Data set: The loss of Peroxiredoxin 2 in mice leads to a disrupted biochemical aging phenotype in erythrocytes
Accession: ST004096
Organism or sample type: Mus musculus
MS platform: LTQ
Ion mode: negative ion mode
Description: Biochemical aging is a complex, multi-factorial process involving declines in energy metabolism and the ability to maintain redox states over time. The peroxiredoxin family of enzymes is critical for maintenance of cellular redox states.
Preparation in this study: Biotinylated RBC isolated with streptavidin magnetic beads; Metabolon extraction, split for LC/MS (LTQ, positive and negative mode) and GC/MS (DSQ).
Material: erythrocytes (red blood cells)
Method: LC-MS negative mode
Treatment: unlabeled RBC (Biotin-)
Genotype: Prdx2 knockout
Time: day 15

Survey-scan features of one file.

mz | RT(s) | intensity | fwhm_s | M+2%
709.4 | 42 | 1.7e4 | 4 | -
638.1 | 42 | 1.7e4 | 4 | -
538.7 | 42 | 1.7e4 | 4 | -
653.6 | 42 | 1.7e4 | 4 | -
594.1 | 42 | 1.6e4 | 3 | -
543.5 | 42 | 1.6e4 | 3 | -
422.8 | 42 | 1.6e4 | 2 | -
721.5 | 42 | 1.5e4 | 2 | -
522.7 | 42 | 1.5e4 | 3 | -
762.6 | 42 | 1.4e4 | 3 | -
840.0 | 42 | 1.4e4 | 3 | -
398.2 | 42 | 1.4e4 | 4 | -
782.8 | 42 | 1.4e4 | 4 | -
694.8 | 42 | 1.4e4 | 3 | -
775.3 | 42 | 1.4e4 | 2 | -
760.4 | 42 | 1.3e4 | 4 | -
186.1 | 42 | 1.3e6 | 3 | 3
270.0 | 42 | 1.6e5 | 3 | 6
232.1 | 42 | 1.4e5 | 3 | -
453.7 | 42 | 4.8e4 | 3 | -
229.9 | 42 | 4.6e4 | 3 | -
385.8 | 42 | 3.5e4 | 3 | -
124.2 | 42 | 3.5e4 | 5 | -
231.1 | 42 | 3.2e4 | 3 | -
222.1 | 42 | 3.2e4 | 4 | -
553.4 | 42 | 2.9e4 | 3 | -
260.3 | 42 | 2.4e4 | 3 | -
407.8 | 42 | 2.3e4 | 3 | -
331.8 | 42 | 2.1e4 | 3 | -
224.1 | 42 | 2.1e4 | 4 | -
167.2 | 42 | 2.0e4 | 3 | -
532.5 | 42 | 2.0e4 | 2 | -
623.3 | 42 | 1.8e4 | 3 | -
856.6 | 42 | 1.8e4 | 3 | -
368.7 | 42 | 1.8e4 | 5 | -
246.0 | 42 | 1.8e4 | 5 | -
640.1 | 42 | 1.7e4 | 3 | -
510.9 | 42 | 1.6e4 | 6 | -
761.3 | 42 | 1.5e4 | 3 | -
726.8 | 42 | 1.5e4 | 3 | -
829.4 | 42 | 1.5e4 | 2 | -
620.8 | 42 | 1.5e4 | 4 | -
615.5 | 42 | 1.5e4 | 5 | -
707.6 | 42 | 1.5e4 | 2 | -
352.7 | 42 | 1.4e4 | 5 | -
708.2 | 42 | 1.4e4 | 2 | -
701.0 | 42 | 1.4e4 | 4 | -
185.2 | 43 | 2.4e5 | 3 | -
286.0 | 43 | 1.4e5 | 3 | 16
373.0 | 43 | 9.8e4 | 2 | -
411.0 | 43 | 8.1e4 | 3 | 14
369.8 | 43 | 5.3e4 | 3 | -
285.0 | 43 | 4.2e4 | 2 | -
594.8 | 43 | 3.0e4 | 3 | -
395.1 | 43 | 2.9e4 | 3 | -
485.6 | 43 | 2.8e4 | 5 | -
510.7 | 43 | 2.8e4 | 3 | -
291.9 | 43 | 2.8e4 | 3 | -
183.1 | 43 | 2.7e4 | 3 | -
184.3 | 43 | 2.5e4 | 5 | -
252.0 | 43 | 2.5e4 | 3 | -
556.7 | 43 | 2.3e4 | 4 | -
471.7 | 43 | 2.0e4 | 4 | -
494.8 | 43 | 2.0e4 | 2 | -
578.8 | 43 | 1.9e4 | 3 | -
494.0 | 43 | 1.8e4 | 3 | -
671.7 | 43 | 1.5e4 | 4 | -
830.9 | 43 | 1.5e4 | 2 | -
394.0 | 43 | 1.4e4 | 3 | -
537.7 | 43 | 1.4e4 | 5 | -
597.9 | 43 | 1.4e4 | 6 | -
314.0 | 43 | 1.4e4 | 3 | -
307.9 | 43 | 5.9e4 | 3 | -
269.1 | 43 | 4.7e4 | 3 | -
268.0 | 43 | 4.6e4 | 3 | -
469.6 | 43 | 4.6e4 | 4 | -
372.1 | 43 | 3.6e4 | 4 | -
353.9 | 43 | 3.4e4 | 3 | -
391.7 | 43 | 3.0e4 | 4 | -
410.0 | 43 | 2.8e4 | 3 | -
323.8 | 43 | 2.7e4 | 3 | -
607.4 | 43 | 2.2e4 | 4 | -
105.1 | 43 | 1.7e4 | 7 | -
512.1 | 43 | 1.5e4 | 3 | -
128.2 | 44 | 2.3e4 | 2 | -
555.2 | 44 | 1.4e4 | 4 | -
151.0 | 44 | 2.3e5 | 5 | -
150.4 | 45 | 4.8e4 | 6 | -
99.2 | 45 | 1.0e5 | 23 | -
149.0 | 45 | 5.6e4 | 4 | -
173.1 | 45 | 4.8e4 | 4 | -
122.2 | 46 | 2.5e4 | 9 | -
152.9 | 46 | 1.8e4 | 3 | -
154.1 | 46 | 1.5e4 | 3 | -
306.1 | 46 | 6.1e5 | 3 | -
344.0 | 46 | 5.8e4 | 3 | -
328.1 | 46 | 3.7e4 | 3 | -
355.1 | 46 | 3.6e4 | 3 | -
130.1 | 46 | 2.5e4 | 2 | -
341.7 | 46 | 2.1e4 | 2 | -
